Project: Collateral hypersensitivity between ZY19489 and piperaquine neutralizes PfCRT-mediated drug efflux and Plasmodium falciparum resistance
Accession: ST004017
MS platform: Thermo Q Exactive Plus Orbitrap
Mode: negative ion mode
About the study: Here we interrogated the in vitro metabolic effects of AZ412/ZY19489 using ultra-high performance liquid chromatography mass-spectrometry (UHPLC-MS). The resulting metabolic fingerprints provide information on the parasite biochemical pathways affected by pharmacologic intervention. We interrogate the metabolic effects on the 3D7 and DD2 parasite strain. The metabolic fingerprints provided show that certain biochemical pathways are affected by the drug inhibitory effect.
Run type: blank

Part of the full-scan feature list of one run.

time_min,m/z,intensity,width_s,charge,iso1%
18.35,480.346,4.7e5,5,1,28
18.36,453.298,4.7e7,5,1,27
18.36,475.280,2.7e6,6,1,26
18.36,360.163,5.1e5,8,1,12
18.37,424.092,4.7e5,9,1,16
18.37,443.315,4.3e5,6,1,30
18.39,308.149,6.0e5,22,-,-
18.40,332.171,5.2e6,13,-,-
18.40,331.174,2.6e6,13,1,1
18.40,272.151,1.2e6,5,1,13
18.41,258.172,2.0e6,5,1,14
18.41,467.314,1.6e6,5,1,26
18.41,258.135,8.8e5,6,1,13
18.41,274.167,5.2e5,8,1,16
18.42,469.330,9.2e5,10,1,26
18.44,353.162,4.9e5,10,1,19
18.45,346.186,9.8e5,5,1,13
18.45,302.198,9.1e5,8,1,16
18.45,345.190,4.6e5,5,1,12
18.48,296.188,6.6e6,5,1,18
18.48,274.203,1.6e6,6,1,15
18.48,441.335,4.5e5,6,1,27
18.51,270.172,1.8e6,7,1,16
18.51,301.178,5.6e5,6,-,-
18.51,353.282,5.4e5,10,1,22
18.55,282.172,1.2e6,7,1,16
18.56,437.304,1.2e6,7,1,26
18.58,311.199,1.9e6,6,1,17
18.59,475.281,4.3e5,5,1,25
18.59,453.299,3.6e6,5,1,26
18.60,335.170,5.4e5,6,1,30
18.61,334.180,5.0e5,6,1,17
18.62,525.356,6.5e5,6,1,31
18.63,298.203,1.9e7,6,1,17
18.63,300.218,8.6e5,7,1,18
18.63,597.414,6.6e5,5,1,34
18.64,264.198,3.4e6,6,1,17
18.64,268.193,1.5e6,7,1,17
18.64,286.167,9.9e5,6,1,16
18.64,404.228,9.7e5,6,1,17
18.64,307.156,8.7e5,6,1,19
18.64,403.232,5.1e5,6,1,14
18.68,367.298,5.8e5,6,1,22
18.69,268.156,1.1e6,6,1,15
18.70,258.172,1.0e6,6,1,16
18.71,356.209,7.4e5,7,1,20
18.74,343.261,9.3e5,12,1,19
18.74,256.156,5.9e5,8,1,15
18.75,282.208,1.3e6,6,1,18
18.76,254.177,6.9e5,17,1,16
18.76,266.177,5.2e5,14,-,-
18.77,280.193,2.9e6,7,1,16
18.77,312.219,9.5e5,12,1,19
18.82,312.183,4.6e5,31,1,18
18.83,295.204,7.0e5,7,1,17
18.83,401.340,4.9e5,8,1,25
18.84,342.302,8.8e5,5,1,22
18.84,413.304,6.5e5,6,1,25
18.86,292.178,4.7e5,6,1,15
18.87,306.193,5.9e6,6,1,15
18.88,346.186,2.2e6,5,1,13
18.88,345.190,1.1e6,6,1,13
18.88,487.341,7.3e5,4,1,28
18.89,481.330,7.2e5,4,1,28
18.91,316.214,1.6e6,8,1,17
18.91,253.145,4.6e5,6,1,17
18.92,296.188,6.3e6,8,1,18
18.92,298.276,9.4e5,12,1,18
18.92,338.199,8.8e5,6,1,21
18.92,402.213,8.6e5,6,1,16
18.92,278.177,8.3e5,6,1,16
18.95,399.324,4.8e6,7,1,24
18.95,339.303,1.2e6,6,1,22
18.95,481.403,9.5e5,5,1,29
18.95,284.224,7.7e5,11,1,18
18.96,328.287,8.4e5,6,1,19
18.96,301.214,4.5e5,6,1,19
19.00,451.356,6.0e5,6,1,26
19.02,342.230,2.1e6,7,1,19
19.05,282.208,3.3e6,9,1,17
19.05,343.261,2.0e6,6,1,20
19.05,326.199,7.4e5,8,1,18
19.05,357.241,5.4e5,12,1,19
19.05,388.234,4.4e5,6,1,15
19.07,342.302,7.3e5,6,1,21
19.09,401.340,7.0e5,9,-,-
19.10,315.230,1.2e6,16,1,18
19.10,328.214,7.0e5,35,-,-
19.11,302.198,8.8e5,6,1,14
19.12,348.202,1.1e6,7,1,14
19.12,367.298,7.0e5,18,1,25
19.12,485.361,5.8e5,4,1,27
19.13,281.224,1.2e6,6,1,19
19.13,384.241,1.1e6,5,1,21
19.13,347.205,5.2e5,6,1,13
19.13,335.212,4.9e5,8,1,16
19.14,334.251,5.4e5,6,1,20
19.14,553.387,4.4e5,4,1,28
19.15,310.203,9.5e6,5,1,18
19.15,416.228,5.7e5,5,1,19
19.15,368.318,5.5e5,6,1,23
19.15,372.221,4.8e5,5,1,17
19.16,385.272,3.3e6,6,1,22
19.16,314.198,7.3e5,17,1,18
19.18,328.287,6.3e5,6,1,21
19.18,329.246,5.6e5,7,1,20
19.18,294.172,4.9e5,8,1,17
19.19,381.277,1.1e6,6,1,20
19.21,312.292,5.1e6,5,1,21
19.21,374.310,1.0e6,5,1,21
19.24,254.177,2.1e6,6,1,16
19.25,312.219,8.0e5,7,1,19
19.26,326.235,9.7e6,5,1,20
19.26,266.213,2.5e6,5,1,17
19.27,280.193,4.3e6,6,1,18
19.27,354.230,3.5e6,6,1,20
19.27,300.219,9.1e5,9,1,17
19.27,396.324,6.2e5,5,1,25
19.27,339.230,5.0e5,7,1,20
19.28,383.256,1.3e6,10,1,22
19.28,412.272,5.2e5,6,1,25
19.29,282.208,2.2e6,7,-,-
19.29,340.214,2.0e6,13,1,21
19.29,402.008,4.9e5,5,-,-
19.30,416.023,5.0e6,5,1,9
19.31,284.188,7.1e5,9,1,17
19.31,266.177,6.5e5,19,1,16
19.32,293.177,1.7e6,5,1,18
19.32,359.256,1.7e6,10,1,20
19.32,295.204,1.0e6,11,1,18
19.32,335.212,4.5e5,10,1,17
19.33,296.188,6.1e6,5,1,17
19.34,402.212,6.1e5,5,1,16
19.34,286.203,5.2e5,16,1,16
19.35,330.230,5.5e5,7,-,-
19.35,355.225,5.3e5,11,1,18
19.38,399.324,5.8e6,6,1,25
19.38,369.241,3.6e6,5,1,22
19.38,374.309,1.2e6,10,1,21
19.38,278.177,7.4e5,8,1,17
19.38,375.280,6.1e5,6,-,-
19.38,309.220,5.4e5,7,1,20
19.39,312.292,7.2e6,9,1,19
19.40,348.267,5.0e6,5,1,20
19.40,353.246,4.7e6,5,1,21
19.41,373.272,7.9e5,13,1,20
19.41,384.244,6.4e5,5,1,23
19.42,342.302,8.7e5,9,1,24
19.42,276.161,1.4e6,6,1,18
19.42,428.314,7.0e5,6,1,26
19.42,297.219,5.1e5,10,1,17
19.43,343.261,9.6e6,6,1,20
19.43,473.219,7.4e6,6,1,29
19.43,342.230,3.8e6,7,1,19
19.43,318.185,1.2e6,6,1,17
19.43,397.308,7.9e5,7,1,26
19.43,319.217,4.3e5,6,1,11
19.44,269.188,1.4e6,5,1,15
19.46,316.250,5.0e5,5,1,18
19.47,326.235,3.7e6,6,1,20
19.47,303.230,4.6e5,5,1,16
19.48,389.259,4.7e5,5,1,24
19.49,314.198,1.3e6,5,1,17
19.50,449.151,6.0e5,5,1,21
19.50,322.186,5.1e5,4,1,11
19.51,265.229,6.5e6,5,1,18
19.51,360.241,7.9e5,6,1,21
19.51,325.251,7.1e5,5,1,20
19.52,341.246,1.8e6,6,1,22
19.52,380.245,1.5e6,6,1,23
19.52,281.224,5.1e5,8,1,21
19.54,300.219,1.2e6,10,1,17
19.54,432.332,4.9e5,7,1,18
19.55,256.193,2.2e6,6,1,14
19.55,422.296,5.5e5,6,1,25
19.56,367.261,8.0e7,5,1,23
19.56,326.307,3.6e7,5,1,22
19.56,473.286,6.2e6,6,1,21
19.56,388.325,5.7e6,6,1,22
19.56,735.530,4.3e6,4,1,46
19.56,472.290,3.1e6,6,-,-
19.56,387.329,1.2e6,6,1,19
19.56,653.622,1.0e6,4,1,43
19.56,415.319,5.1e5,15,-,-
19.57,382.261,9.8e5,10,1,25
19.57,324.219,7.5e5,7,1,22
19.57,357.277,5.2e5,6,1,22
19.57,730.503,4.7e5,5,1,38
19.57,667.503,4.3e5,6,1,36
19.58,662.586,4.8e5,5,1,35
19.59,362.235,7.7e5,6,1,24
19.60,395.292,5.2e6,6,1,24
19.60,408.240,6.7e5,6,1,23
19.60,320.224,6.2e5,6,1,19
19.60,636.461,5.3e5,4,1,32
19.60,366.303,7.8e5,5,1,24
19.60,263.214,4.5e5,5,1,16
19.61,268.192,1.8e7,5,1,16
19.61,677.488,1.8e6,4,1,43
19.61,374.217,1.2e6,5,1,16
19.61,373.221,5.9e5,5,1,14
19.61,537.392,5.8e5,3,1,26
19.61,604.471,4.4e5,4,1,35
19.63,383.256,1.6e6,7,1,21
19.63,578.419,9.7e5,4,1,36
19.63,355.225,5.7e5,6,1,20
19.64,309.219,3.9e6,5,1,19
19.64,369.241,2.9e6,5,1,21
19.64,447.136,2.3e6,5,1,22
19.64,335.271,1.2e6,6,1,21
19.65,345.196,2.5e6,5,1,18
19.66,299.235,1.6e6,21,1,19
19.66,435.288,9.5e5,5,1,28
19.66,449.151,7.4e5,5,1,21
19.66,349.251,6.7e5,8,1,21
19.67,394.261,5.4e6,5,1,23
19.67,334.240,1.7e6,6,1,23
19.67,278.177,1.2e6,5,1,18
19.68,371.256,4.7e5,10,1,20
19.70,316.250,7.1e5,6,1,19
19.70,359.293,5.1e5,6,1,23
19.71,329.246,8.4e5,6,1,21
19.73,453.371,6.2e5,6,1,27
19.74,280.193,3.2e6,7,1,17
19.74,467.266,1.0e6,5,1,30
19.74,359.256,9.8e5,12,1,21
19.74,275.187,7.1e5,6,1,17
19.75,395.245,1.8e7,5,1,25
19.75,431.222,1.1e6,5,1,25
19.76,354.230,7.6e6,6,1,20
19.76,270.208,1.1e6,9,1,19
19.76,330.185,4.5e5,6,1,19
19.76,251.153,4.4e5,5,1,12
19.77,342.230,3.0e6,7,1,20
19.77,722.560,7.5e5,4,1,49
19.78,337.287,2.3e6,6,1,22
19.78,266.213,7.9e5,6,1,18
19.78,621.523,5.7e5,5,1,33
19.80,326.307,2.7e7,6,1,22
19.80,388.325,4.7e6,5,1,22
19.80,432.332,1.6e6,5,1,22
19.80,330.230,6.6e5,15,1,18
19.80,350.235,6.4e5,14,1,23
19.80,409.345,3.1e6,6,1,26
19.80,437.340,3.1e6,6,1,27
19.80,387.329,1.2e6,5,-,-
19.80,252.161,1.1e6,6,1,16
19.80,431.336,7.6e5,6,1,17
19.80,422.296,6.1e5,5,1,20
19.81,357.313,9.1e5,6,1,22
19.82,381.277,5.1e6,5,1,23
19.82,487.302,5.7e5,5,1,25
19.83,369.277,7.9e5,9,1,24
19.83,313.251,5.9e5,5,1,18
19.83,439.355,4.4e5,11,1,28
19.83,349.227,4.3e5,6,-,-
19.83,421.272,4.3e5,6,1,22
19.85,254.213,1.7e6,5,1,17
19.85,396.296,4.3e5,7,-,-
19.86,326.166,5.8e5,5,1,12
19.86,566.456,4.6e5,4,1,37
19.87,336.202,5.6e6,5,1,14
19.87,335.206,3.0e6,5,1,8
19.87,292.195,2.1e6,5,1,12
19.87,341.246,1.6e6,6,1,20
19.87,461.361,1.1e6,3,1,25
19.87,512.408,7.6e5,4,1,31
19.87,644.383,6.2e5,4,1,39
19.87,312.180,4.9e5,5,1,14
19.89,277.182,3.8e6,5,1,19
19.89,279.245,6.2e5,5,1,17
19.92,616.364,1.6e6,4,1,34
19.92,337.251,6.9e5,7,1,21
19.93,316.250,1.9e6,5,1,19
19.93,565.424,7.6e5,5,1,33
19.93,352.251,6.6e5,8,1,23
19.94,445.201,2.1e7,5,1,24
19.94,282.208,1.6e7,5,1,17
19.94,668.396,2.5e6,3,1,36
19.94,388.234,1.5e6,5,1,15
19.94,431.185,1.3e6,5,1,21
19.94,387.237,6.8e5,5,1,18
19.94,279.209,4.8e5,7,1,16
19.94,457.403,4.7e5,17,1,27
19.94,617.456,4.4e5,4,1,38
19.95,394.261,8.0e6,5,1,24
19.95,312.219,2.3e6,9,1,20
19.95,421.157,1.2e6,5,1,21
19.95,368.246,5.9e5,12,1,23
19.95,370.217,4.6e5,5,1,23
19.98,360.241,1.9e6,6,1,18
19.98,272.224,1.1e6,5,1,18
19.98,277.145,1.0e6,7,1,17
19.99,396.277,3.1e6,7,1,24
19.99,320.224,5.3e5,9,1,21
19.99,256.193,4.8e5,12,-,-
19.99,321.219,4.3e5,5,1,19
20.02,427.319,6.9e5,8,1,24
20.02,355.262,5.5e5,10,1,24
20.03,359.257,1.0e6,6,1,19
20.04,297.219,5.4e5,6,1,18
20.05,323.235,9.9e5,5,1,20
20.05,383.257,8.7e5,6,1,22
20.07,343.261,1.6e6,6,1,20
20.07,413.304,1.5e6,7,1,24
20.08,263.214,7.0e6,5,1,17
20.09,488.896,1.3e6,5,1,11
20.09,257.167,9.3e5,5,1,15
20.09,426.878,6.8e5,5,1,9
20.09,486.899,6.7e5,4,1,13
20.09,357.241,6.6e5,6,1,18
20.09,299.191,5.2e5,5,1,17
20.09,302.235,4.9e5,5,1,17
20.09,492.890,4.3e5,5,-,-
20.10,332.245,1.6e6,6,1,18
20.10,428.875,1.3e6,5,1,10
20.10,432.869,4.4e5,5,-,-
20.12,284.224,2.7e6,11,1,18
20.13,409.309,1.8e6,5,1,26
20.13,277.145,7.3e5,5,1,16
20.14,325.251,5.5e6,5,1,19
20.14,371.329,4.1e6,6,1,23
20.14,453.371,2.7e6,6,1,27
20.14,265.229,6.8e5,5,1,18
20.15,427.283,6.2e5,11,1,25
20.17,282.208,6.1e6,5,1,17
20.17,342.230,3.7e6,5,1,20
20.17,328.214,1.8e6,5,1,18
20.17,318.185,9.2e5,5,1,17
20.17,279.209,4.7e5,7,1,21
20.18,299.235,2.1e6,7,1,17
20.18,335.212,1.2e6,6,1,17
20.19,324.219,1.7e6,6,1,20
20.20,368.246,8.9e5,6,1,21
20.21,554.528,9.5e5,9,1,35
20.22,292.193,1.7e6,5,1,17
20.22,358.261,1.1e6,6,1,20
20.22,463.320,6.7e5,6,1,25
20.23,361.272,7.0e5,5,1,20
20.23,264.198,4.9e5,9,1,16
20.23,401.259,4.6e5,6,-,-
20.24,425.304,3.7e6,6,1,25
20.24,344.245,1.7e6,10,-,-
20.24,332.224,9.5e5,5,1,19
20.24,320.201,4.4e5,8,1,16
20.25,310.240,9.7e5,5,1,20
20.26,351.267,7.9e6,6,1,22
20.28,393.278,1.1e6,6,1,23
20.29,464.303,5.1e5,7,1,25
20.30,356.246,1.9e6,6,1,20
20.31,380.246,6.1e5,5,1,23
20.31,387.244,4.7e5,10,1,18
20.31,429.298,4.4e5,16,1,23
20.31,465.371,4.4e5,6,1,29
20.32,473.220,5.0e6,12,1,29
20.32,411.288,1.9e6,10,1,23
20.34,370.265,8.0e5,5,1,18
20.34,435.288,5.6e5,7,1,25
20.34,430.366,5.0e5,6,1,25
20.34,408.277,4.4e5,7,1,23
20.35,326.235,2.0e7,5,1,20
20.35,394.309,2.0e6,6,1,24
20.35,375.267,8.9e5,5,1,25
20.35,266.213,7.0e5,6,1,18
20.35,376.233,6.0e5,5,-,-
20.36,270.208,4.5e6,5,1,16
20.36,369.277,1.9e6,6,1,22
20.36,401.304,6.5e5,9,1,25
20.37,423.324,2.2e6,6,1,26
20.37,568.544,9.2e5,8,1,38
20.37,359.257,8.6e5,6,1,18
20.38,413.304,7.1e6,8,1,25
20.38,389.259,1.6e6,6,1,18
20.38,463.320,1.2e6,6,1,26
20.38,417.324,8.6e5,16,1,24
20.38,334.240,4.9e5,9,-,-
20.39,415.319,1.2e6,13,1,25
20.39,455.387,7.1e5,13,-,-
20.41,371.293,6.2e5,12,1,21
20.42,265.149,2.2e6,5,1,14
20.43,401.340,1.2e6,9,1,24
20.44,346.261,4.6e5,5,1,19
20.45,342.230,1.8e6,5,1,20
20.45,353.319,1.1e6,6,1,24
20.45,302.235,9.1e5,5,1,18
20.45,353.282,9.0e5,12,1,20
20.46,343.262,1.2e6,9,1,20
20.46,354.266,7.1e5,6,1,22
20.46,479.314,4.6e5,6,1,29
20.47,399.288,5.4e6,6,1,23
20.47,339.267,7.0e5,6,1,21
20.48,269.213,4.3e5,6,1,18
20.52,343.298,1.8e6,5,1,20
20.53,357.277,1.7e6,9,1,20
20.54,457.403,7.6e5,12,1,30
20.54,419.294,4.3e5,12,-,-
20.55,340.214,3.4e6,5,1,19
20.55,280.193,2.1e6,5,1,17
20.55,425.340,1.2e6,7,1,25
20.55,355.298,6.6e5,6,1,23
